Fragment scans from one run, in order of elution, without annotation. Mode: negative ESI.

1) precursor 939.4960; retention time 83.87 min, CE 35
mz,intensity
254.9644,6
295.6920,6
396.3289,16
612.3576,10
629.5159,79
732.8655,14
828.8029,7
833.7880,9
878.9162,14
880.7073,20
881.6199,52
890.3466,100
904.2529,9
912.8516,20
918.3887,21
922.1077,29

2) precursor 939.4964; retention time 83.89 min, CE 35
mz,intensity
507.3790,29
509.4464,12
755.2842,23
759.5123,31
773.2264,7
851.6786,100
877.4431,13
881.7209,13
893.2764,34
895.7059,42
921.7809,15
922.4947,4

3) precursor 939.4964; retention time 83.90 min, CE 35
mz,intensity
537.8322,11
609.4879,8
629.7042,31
632.6302,13
672.6381,9
717.8151,42
721.4421,47
759.6619,41
781.7447,7
797.2145,17
852.4597,39
875.4145,8
882.2433,19
890.4803,30
894.2097,100
921.8220,39
922.4508,30
923.8624,12

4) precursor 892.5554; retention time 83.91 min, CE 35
mz,intensity
761.5304,20
832.4559,100
846.5074,4

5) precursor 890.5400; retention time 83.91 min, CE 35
mz,intensity
759.4637,40
805.6996,6
830.5465,100
844.4776,49

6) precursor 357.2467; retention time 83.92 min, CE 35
mz,intensity
243.1771,4
271.3064,4
299.2069,4
323.2667,11
339.2847,100
341.3207,9

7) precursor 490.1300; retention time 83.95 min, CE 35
mz,intensity
454.1966,100

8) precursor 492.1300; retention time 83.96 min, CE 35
mz,intensity
454.2315,46
455.2575,23
456.2369,100

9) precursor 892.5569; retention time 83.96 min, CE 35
mz,intensity
761.5614,20
831.9503,11
832.6494,100
846.4405,5

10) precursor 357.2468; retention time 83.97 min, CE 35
mz,intensity
271.2844,4
323.2364,11
339.2756,100
341.3289,14

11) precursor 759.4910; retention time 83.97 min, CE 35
mz,intensity
251.1583,9
365.0898,11
421.3144,15
457.3504,20
465.3373,22
477.5361,10
567.3653,17
613.5323,15
621.8072,40
633.5718,13
639.7156,8
659.3143,100
703.0772,9
712.4218,8
714.0012,11
723.2811,7
732.1786,19
740.8383,39

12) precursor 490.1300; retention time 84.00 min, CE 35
mz,intensity
452.2677,4
454.1588,100

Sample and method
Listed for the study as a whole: food metagenome, blank sample
Instrument: LTQ-FT (Thermo Fisher Scientific)
This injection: food: Tofu; organism: food metagenome
Study: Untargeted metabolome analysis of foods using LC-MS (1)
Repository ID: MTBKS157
